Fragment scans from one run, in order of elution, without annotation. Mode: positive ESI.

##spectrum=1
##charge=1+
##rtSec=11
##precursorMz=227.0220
57.071|100; 69.070|98; 83.086|65; 86.097|59; 171.117|55; 71.086|53; 67.055|52; 95.086|49
81.070|48; 55.055|47; 185.096|42; 159.116|33; 159.079|28; 78.963|28; 86.010|27

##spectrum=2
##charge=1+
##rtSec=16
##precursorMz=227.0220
57.070|100; 55.055|98; 69.070|88; 97.102|71; 185.131|68; 71.086|61; 83.086|54; 81.070|53
171.081|52; 143.084|45; 83.050|44; 67.055|42; 109.102|41; 78.957|39; 85.870|39

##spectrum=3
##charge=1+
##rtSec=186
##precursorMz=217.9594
194.943|100; 217.959|24; 176.933|21; 195.943|19; 200.052|15; 90.977|12; 73.047|11; 196.933|9
174.984|9; 159.117|8; 203.143|8; 91.057|8; 212.953|7; 119.085|7; 198.023|7; 120.055|6
154.942|6; 109.065|6; 175.111|6; 159.079|5; 88.076|5; 131.085|5

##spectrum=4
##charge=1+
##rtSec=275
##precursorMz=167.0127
84.960|100; 116.966|19; 139.982|16; 128.951|13; 102.970|11; 146.961|8; 107.086|6; 144.961|5
57.045|5; 80.946|5; 154.969|4; 81.070|4; 98.956|4; 93.058|4; 109.065|3; 70.066|3
79.055|3; 125.060|3; 121.101|3; 123.080|3; 57.071|2; 143.997|2

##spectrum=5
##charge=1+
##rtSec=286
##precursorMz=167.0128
84.960|100; 116.966|19; 139.982|17; 128.951|14; 102.970|10; 107.086|7; 146.962|7; 144.961|6
57.046|6; 81.070|5; 80.946|4; 92.050|4; 154.969|4; 125.986|4; 111.044|3; 109.065|3
143.997|3; 95.086|3; 123.081|3; 121.102|3; 123.117|3; 98.956|3

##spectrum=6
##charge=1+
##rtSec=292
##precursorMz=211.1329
123.081|100; 153.091|88; 211.131|63; 111.044|24; 125.096|22; 71.050|20; 151.112|17; 95.086|17
165.127|16; 69.071|13; 141.000|13; 121.102|12; 81.070|11; 107.086|10; 83.086|10; 88.077|9
97.065|8; 109.101|8; 57.071|8; 124.084|8; 141.092|7; 73.029|7

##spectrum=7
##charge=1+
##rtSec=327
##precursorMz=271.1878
271.188|100; 74.097|15; 88.076|12; 256.264|11; 57.070|10; 109.102|9; 70.065|9; 147.081|7
81.071|7; 100.076|6; 106.087|6; 67.055|5; 84.960|5; 97.065|5

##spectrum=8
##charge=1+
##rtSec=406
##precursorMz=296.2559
296.256|100; 74.097|10; 81.070|10; 253.194|10; 121.102|9; 145.101|8; 283.028|7; 183.117|6
107.086|6; 93.004|6; 206.029|6; 71.050|6; 137.980|6

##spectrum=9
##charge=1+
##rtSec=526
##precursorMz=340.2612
74.097|100; 98.984|33; 57.071|12; 90.977|3; 75.100|3; 95.086|3; 137.060|3; 89.943|2
285.321|2

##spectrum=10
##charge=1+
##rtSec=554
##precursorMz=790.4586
693.475|100; 694.479|46; 695.480|10; 74.097|5; 77.051|4; 256.138|2

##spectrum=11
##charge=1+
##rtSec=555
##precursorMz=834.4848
737.501|100; 738.503|52; 220.195|19; 739.508|9; 73.047|8; 74.097|7; 202.965|7; 115.984|6
207.074|6; 91.058|6; 417.853|5; 462.504|5; 113.061|5

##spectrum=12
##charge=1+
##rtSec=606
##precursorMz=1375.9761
173.043|100; 700.484|41; 699.482|33; 174.047|11; 701.488|10; 741.512|4; 740.509|3

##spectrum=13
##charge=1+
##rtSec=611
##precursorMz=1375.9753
173.043|100; 700.484|39; 699.482|33; 174.047|10; 701.487|10; 741.510|4; 740.512|3; 151.061|2

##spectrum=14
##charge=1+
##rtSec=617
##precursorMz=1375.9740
173.043|100; 699.481|55; 700.484|24; 174.047|6; 701.488|5; 740.507|4; 151.061|3; 741.509|2

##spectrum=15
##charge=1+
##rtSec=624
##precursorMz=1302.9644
1302.964|100; 1064.842|81; 1065.845|59; 767.638|30; 1066.850|18; 768.641|16; 838.674|12; 532.384|12
839.676|7; 100.112|7; 645.465|5; 292.199|4; 144.880|4; 415.270|4; 151.061|3; 769.647|3
533.387|3; 586.494|3; 405.286|3; 681.567|3; 1067.854|3; 527.457|3

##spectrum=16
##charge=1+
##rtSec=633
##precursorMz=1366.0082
1366.008|100; 1252.924|24; 1253.924|16; 355.070|13; 285.010|13; 359.028|12; 299.061|11; 909.716|9
600.507|9; 1254.937|8; 1181.885|7; 100.112|7; 713.593|6; 1022.784|5; 1135.879|5; 167.055|5
824.628|5; 451.287|5; 225.043|5; 910.718|4; 1182.887|4; 1068.796|4

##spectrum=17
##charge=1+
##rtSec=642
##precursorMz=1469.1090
634.551|100; 635.554|40; 134.096|21; 636.560|8; 977.737|7; 128.107|6; 394.368|6; 156.102|5
978.742|5; 310.212|4; 241.190|4; 507.449|3; 1248.862|3; 263.139|2; 318.181|2; 233.165|2
135.100|2

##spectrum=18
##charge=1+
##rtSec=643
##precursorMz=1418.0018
100.112|100; 1418.002|68; 1373.978|16; 507.452|16; 1374.980|13; 508.456|11; 101.116|10; 727.606|8
1044.778|7; 584.341|6; 1045.786|6; 1375.981|5; 1200.867|4; 728.611|3; 641.366|3; 1201.873|3
828.658|3; 478.262|3; 227.176|2; 468.258|2; 829.657|2; 199.181|2

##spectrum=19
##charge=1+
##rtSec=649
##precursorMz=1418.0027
100.112|100; 1374.983|32; 1375.986|16; 101.116|16; 1045.784|14; 508.460|12; 728.609|11; 1417.998|10
1044.790|9; 507.454|8; 727.610|7; 1201.876|7; 1376.983|6; 1089.811|6; 585.341|6; 584.341|5
829.659|5; 1046.784|5; 1373.967|4; 107.085|4; 828.647|4; 509.461|4

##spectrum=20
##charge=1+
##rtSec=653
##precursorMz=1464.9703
1464.972|100; 1001.775|12; 1293.880|10; 628.539|10; 1088.805|9; 1294.880|9; 1002.776|7; 741.622|5
1089.812|5; 162.880|4; 1434.957|4; 718.339|4; 1295.896|3; 831.430|3; 1435.951|3; 902.704|3
1263.882|3; 1446.944|3; 371.156|3; 1447.964|3; 629.541|3; 742.630|3

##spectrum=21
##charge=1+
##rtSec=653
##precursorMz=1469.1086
634.551|100; 635.555|40; 134.096|26; 648.566|8; 977.742|8; 636.553|7; 216.969|7; 216.942|5
978.735|4; 394.366|4; 156.101|4; 310.212|4; 128.107|4; 241.190|3; 263.138|3; 219.113|2
233.164|2; 408.383|2; 649.569|2; 224.164|2; 318.179|2

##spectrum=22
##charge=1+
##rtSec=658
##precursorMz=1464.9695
1464.971|100; 1001.775|13; 1293.882|12; 1294.882|9; 1088.806|9; 628.538|8; 1002.778|8; 1089.809|6
741.623|6; 162.880|4; 1434.957|4; 718.341|4; 1435.958|4; 902.708|4; 831.425|3; 1446.967|3
1295.889|3; 629.541|3; 954.491|3; 742.628|3; 1447.966|3; 371.158|2

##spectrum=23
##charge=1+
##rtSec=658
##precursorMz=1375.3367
100.112|100; 1375.335|77; 535.482|30; 151.061|18; 227.176|8; 101.115|6; 536.489|6; 874.739|6
152.811|4; 259.203|4; 299.062|4; 285.010|4; 224.164|4; 191.180|4; 135.117|4; 167.056|4
361.030|3; 121.101|3; 357.068|3; 199.181|3; 340.261|3; 363.028|3

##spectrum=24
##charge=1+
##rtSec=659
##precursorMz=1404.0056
173.043|100; 713.497|54; 714.500|26; 174.047|6; 715.503|6; 754.523|5; 755.527|3

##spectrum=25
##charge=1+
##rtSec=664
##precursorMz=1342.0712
100.112|100; 648.567|34; 649.571|14; 945.773|6; 101.116|6; 241.191|4; 946.773|4; 312.228|3
168.102|3; 185.128|3; 650.574|3; 425.312|3; 213.196|2; 128.107|2; 217.276|2

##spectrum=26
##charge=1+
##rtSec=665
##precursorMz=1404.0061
173.043|100; 713.497|59; 714.500|26; 715.503|6; 174.047|5; 754.524|5; 755.528|2; 214.070|2

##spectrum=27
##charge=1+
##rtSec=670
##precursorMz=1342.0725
100.112|100; 649.571|23; 648.567|22; 101.116|10; 946.780|7; 663.586|5; 662.582|5; 650.576|5
241.191|4; 185.128|3; 947.789|3; 945.776|3; 168.102|3; 312.227|2; 213.196|2; 128.107|2
151.061|2

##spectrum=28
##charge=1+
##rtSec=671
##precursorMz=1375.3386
100.112|100; 1375.335|32; 535.483|23; 536.485|7; 224.165|6; 101.116|5; 874.735|4; 227.175|4
151.062|4; 259.202|4; 340.260|4; 199.181|3; 875.732|3

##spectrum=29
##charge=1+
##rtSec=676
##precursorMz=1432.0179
1432.018|100; 100.112|33; 1387.992|23; 1388.996|19; 741.622|16; 1058.796|12; 584.342|8; 1389.997|8
742.626|7; 1059.799|7; 1214.886|6; 521.468|6; 842.671|5; 641.363|5; 159.108|5; 478.263|5
1215.891|4; 1102.821|4; 522.471|4; 1258.916|3; 750.415|3; 798.645|3

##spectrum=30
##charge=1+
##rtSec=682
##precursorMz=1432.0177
1432.017|100; 1387.992|24; 1388.993|21; 741.621|15; 1058.795|10; 584.342|9; 1389.996|8; 100.112|7
742.625|7; 1059.799|7; 1214.885|6; 842.670|6; 641.363|6; 159.108|5; 478.262|5; 1215.888|4
1102.822|4; 1258.911|4; 798.643|4; 843.675|3; 423.257|3; 750.416|3

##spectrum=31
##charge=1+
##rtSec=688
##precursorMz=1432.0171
1432.017|100; 1387.991|24; 1388.994|19; 741.621|16; 1058.796|11; 584.341|9; 1389.997|9; 1059.798|7
742.625|7; 1214.887|6; 842.669|6; 641.362|5; 1215.891|5; 478.263|5; 1102.822|4; 1258.913|4
159.106|4; 798.644|3; 100.112|3; 468.258|3; 1103.823|3; 750.415|3

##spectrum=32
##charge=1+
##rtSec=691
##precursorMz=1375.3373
100.112|100; 1375.338|36; 535.484|29; 536.486|9; 227.175|7; 216.824|7; 224.164|6; 874.739|6
340.259|5; 101.116|4; 259.202|4; 199.181|3; 875.737|3; 226.953|2; 467.362|2

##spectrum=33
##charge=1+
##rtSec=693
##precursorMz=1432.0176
1432.018|100; 1387.992|24; 1388.995|18; 741.622|14; 1058.797|10; 1389.996|9; 584.341|8; 1059.800|6
742.625|6; 1214.887|6; 842.670|5; 100.112|5; 641.363|5; 159.108|5; 1215.890|4; 1258.914|4
478.263|4; 1102.820|4; 798.646|3; 750.414|3; 1259.912|3; 843.674|2

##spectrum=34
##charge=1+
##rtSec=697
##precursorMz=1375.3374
100.112|100; 1375.337|37; 535.483|31; 536.486|9; 874.735|8; 227.176|5; 224.164|5; 340.259|5
101.116|4; 259.200|4; 199.180|4; 226.951|4; 875.738|3; 467.360|3; 947.543|2; 95.086|2

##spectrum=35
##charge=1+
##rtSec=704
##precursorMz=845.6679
845.668|100; 93.960|4; 74.097|4; 94.072|2; 217.223|2; 93.968|1; 94.079|1

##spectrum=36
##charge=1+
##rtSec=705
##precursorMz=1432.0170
1432.018|100; 1387.991|23; 1388.993|18; 741.623|12; 100.112|11; 1058.797|10; 1390.000|8; 584.341|7
1059.797|6; 742.626|5; 842.672|5; 1214.891|5; 159.108|4; 641.365|4; 1215.884|4; 1258.906|3
478.261|3; 1102.815|3; 750.415|3; 1390.994|3; 226.951|2; 798.646|2

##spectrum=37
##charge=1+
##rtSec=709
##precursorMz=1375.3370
100.112|100; 1375.336|59; 535.484|28; 216.936|9; 536.482|8; 227.175|6; 874.734|6; 259.201|6
224.165|5; 226.950|5; 101.116|5; 340.261|4; 199.180|3; 875.742|3; 191.179|3; 467.356|3
152.921|3; 947.546|2; 152.811|2; 165.091|2

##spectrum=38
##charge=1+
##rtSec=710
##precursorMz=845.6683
845.668|100; 74.097|5; 93.960|4; 94.072|2; 217.937|1; 93.968|1; 191.180|1; 94.079|1

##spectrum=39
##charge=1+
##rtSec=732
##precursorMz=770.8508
226.951|100; 90.977|60; 158.964|57; 74.097|16; 362.926|10; 57.071|6; 227.955|4; 294.939|3
95.086|3; 729.628|3; 109.101|3; 81.070|3; 71.086|3; 59.050|2; 430.912|2

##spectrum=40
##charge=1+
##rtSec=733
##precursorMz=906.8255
226.951|100; 158.964|47; 90.977|44; 74.097|29; 362.926|22; 430.912|8; 216.919|7; 294.938|6
216.892|5; 81.070|5; 227.955|4; 191.179|4; 95.086|4; 303.323|3; 109.101|3; 129.987|3
489.327|3; 69.071|2; 83.086|2

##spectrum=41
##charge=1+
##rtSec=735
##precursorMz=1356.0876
100.112|100; 662.583|28; 663.586|12; 676.597|8; 101.116|6; 959.787|5; 960.796|4; 677.598|4
241.191|4; 168.102|3; 312.229|3; 425.311|3; 185.128|3; 128.107|3; 114.092|2; 156.102|2
213.196|2

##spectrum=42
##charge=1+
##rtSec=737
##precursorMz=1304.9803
1304.981|100; 1066.858|83; 1067.862|55; 769.653|30; 1068.866|16; 770.656|15; 840.691|12; 532.383|9
100.112|8; 841.694|7; 226.951|6; 217.876|6; 518.367|5; 144.993|5; 145.104|4; 1069.866|4
292.199|4; 405.285|3; 842.704|2; 191.180|2; 631.451|2; 95.086|2

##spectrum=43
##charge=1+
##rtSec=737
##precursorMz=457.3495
457.352|100; 74.097|20; 90.977|5; 80.948|4; 129.988|4; 184.889|4; 336.137|3; 171.119|2
57.071|2; 358.302|2

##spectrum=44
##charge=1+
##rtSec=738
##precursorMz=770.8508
226.951|100; 90.977|64; 158.964|56; 74.097|14; 362.926|11; 57.071|5; 227.955|5; 294.939|4
81.070|3; 71.086|3; 95.086|2; 59.050|2; 83.086|2; 60.045|2

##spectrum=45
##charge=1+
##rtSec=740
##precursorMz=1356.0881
100.112|100; 676.598|20; 662.582|16; 677.602|9; 663.586|7; 101.116|6; 959.788|6; 960.792|4
241.191|3; 185.128|3; 168.102|3; 128.107|2; 156.102|2; 142.086|2

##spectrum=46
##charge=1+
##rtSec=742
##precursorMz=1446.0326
1446.034|100; 1402.009|24; 1403.014|19; 755.638|12; 1072.815|10; 1404.015|9; 584.342|8; 756.640|6
1073.814|6; 100.112|6; 1228.909|5; 856.680|5; 1229.912|5; 641.364|4; 1272.925|4; 478.260|3
226.952|3; 812.660|3; 423.259|3; 1116.844|3; 1273.933|3; 683.581|2

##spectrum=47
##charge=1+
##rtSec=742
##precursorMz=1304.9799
1304.981|100; 1066.859|84; 1067.862|55; 769.654|33; 1068.865|19; 770.657|16; 840.690|14; 518.367|11
841.694|8; 100.112|5; 144.992|4; 145.103|4; 292.200|4; 631.450|4; 771.661|4; 519.372|3
532.383|3; 1069.865|3; 226.951|3; 401.249|2; 543.483|2; 589.492|2

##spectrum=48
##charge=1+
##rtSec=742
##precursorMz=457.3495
457.352|100; 74.097|20; 217.877|17; 129.988|7; 184.889|5; 303.328|5; 64.978|4; 80.948|3
263.171|3; 90.977|3; 271.858|3; 57.071|2; 91.081|2

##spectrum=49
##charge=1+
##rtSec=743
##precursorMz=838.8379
226.951|100; 158.964|51; 90.977|48; 74.097|25; 59.050|23; 362.926|17; 294.937|6; 430.915|5
303.339|4; 71.086|3; 227.955|3; 95.086|3; 69.070|3; 81.070|2; 135.117|2; 109.101|2

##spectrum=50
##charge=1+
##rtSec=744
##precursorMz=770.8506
226.951|100; 90.977|67; 158.964|62; 74.097|14; 362.926|10; 57.071|5; 217.762|5; 227.955|4
294.939|4; 95.086|3; 679.601|3; 71.086|3; 60.045|3

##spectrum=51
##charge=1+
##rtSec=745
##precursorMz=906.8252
226.951|100; 158.964|49; 90.977|48; 74.097|22; 362.926|22; 430.913|9; 294.940|6; 217.161|6
227.954|5; 81.070|4; 217.135|4; 95.086|3; 109.101|3; 191.179|3; 149.133|2; 93.070|2

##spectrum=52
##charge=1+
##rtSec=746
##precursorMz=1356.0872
100.112|100; 676.598|29; 677.602|12; 662.583|6; 101.116|6; 959.789|5; 960.790|4; 185.128|4
298.212|3; 241.191|3; 678.606|3; 663.586|3; 168.102|3; 411.296|2; 227.175|2; 128.107|2
142.086|2; 114.091|2; 199.180|2

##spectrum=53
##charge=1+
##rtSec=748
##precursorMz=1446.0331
1446.034|100; 1402.008|25; 1403.013|20; 755.638|15; 1072.814|13; 100.112|10; 584.344|9; 1073.812|8
1404.009|7; 1228.902|7; 756.637|6; 856.686|6; 1272.934|5; 1229.902|5; 1116.834|4; 641.365|4
226.952|4; 478.263|3; 857.695|3; 794.448|3; 1405.020|3; 812.660|3

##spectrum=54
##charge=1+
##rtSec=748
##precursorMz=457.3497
457.351|100; 74.097|19; 184.889|6; 303.349|5; 129.988|5; 90.978|4; 57.071|3; 75.100|3
158.080|3; 60.020|3; 142.068|2; 175.881|2; 183.911|2; 93.922|2

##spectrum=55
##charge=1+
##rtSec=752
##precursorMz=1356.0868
100.112|100; 676.599|33; 677.602|15; 959.789|6; 101.116|5; 960.793|4; 185.129|4; 678.605|3
298.213|3; 662.582|3; 168.102|3; 114.092|3; 411.297|3; 227.176|3; 128.107|2; 241.191|2
199.180|2; 224.164|2; 436.413|2

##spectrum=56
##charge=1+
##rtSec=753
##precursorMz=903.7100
903.710|100; 226.951|65; 158.964|30; 90.977|27; 362.926|15; 74.097|15; 430.913|6; 217.823|6
294.939|4; 81.070|2; 95.086|2; 69.070|2; 191.179|2; 109.101|2; 226.978|2; 67.055|2
789.632|2; 93.070|2; 119.085|1

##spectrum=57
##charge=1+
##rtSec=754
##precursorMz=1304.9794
1304.982|100; 1066.858|82; 1067.862|53; 769.654|29; 1068.863|19; 770.658|15; 518.368|13; 840.690|11
841.693|7; 100.112|6; 631.450|5; 144.992|4; 292.200|4; 226.952|4; 145.103|4; 401.253|4
519.371|4; 771.662|3; 1069.868|3; 391.268|2; 697.591|2; 543.485|2

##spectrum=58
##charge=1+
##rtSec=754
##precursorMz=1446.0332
1446.034|100; 1402.005|24; 1403.007|18; 755.640|14; 1072.815|11; 1404.016|11; 584.341|8; 756.643|7
1228.907|7; 100.113|6; 1073.813|6; 856.684|6; 1229.909|5; 226.951|5; 641.360|4; 1116.843|4
1272.948|4; 478.263|3; 538.340|3; 411.238|3; 1273.941|3; 812.663|3

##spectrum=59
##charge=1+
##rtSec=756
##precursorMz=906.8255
226.951|100; 158.964|48; 90.977|46; 362.926|18; 74.097|17; 430.912|7; 294.940|5; 191.179|4
553.218|4; 227.955|3; 81.070|3

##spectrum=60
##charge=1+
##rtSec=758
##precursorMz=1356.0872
100.112|100; 676.598|32; 677.602|14; 101.116|6; 959.785|5; 662.583|5; 185.128|4; 216.998|3
678.605|3; 298.213|3; 960.792|3; 663.586|3; 128.107|3; 411.296|2; 227.175|2; 241.190|2
226.951|2; 168.102|2; 114.092|2; 436.413|2

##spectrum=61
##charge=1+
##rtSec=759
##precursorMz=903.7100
903.710|100; 226.952|25; 158.964|12; 90.977|11; 362.926|5; 74.097|5; 430.915|3; 294.940|1
95.086|1; 191.179|1; 81.071|1; 109.102|1; 225.917|1; 121.102|1; 133.101|1; 83.086|1

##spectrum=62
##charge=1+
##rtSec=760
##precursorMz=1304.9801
1304.984|100; 1066.859|80; 1067.862|61; 769.654|30; 1068.868|17; 770.657|17; 100.112|13; 840.690|11
518.367|10; 217.234|8; 226.952|7; 841.696|7; 145.104|5; 144.993|4; 631.458|4; 532.386|4
191.180|4; 771.661|3; 1069.873|3; 90.977|3; 158.964|3; 292.201|3

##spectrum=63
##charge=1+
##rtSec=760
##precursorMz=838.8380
226.951|100; 158.964|49; 90.977|47; 74.097|26; 362.926|16; 430.915|5; 294.938|4; 303.330|4
227.955|4

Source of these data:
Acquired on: Q Exactive HF
Sample: run type: blank
Data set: Tuebingen Forest Soil Meta-Metabolome
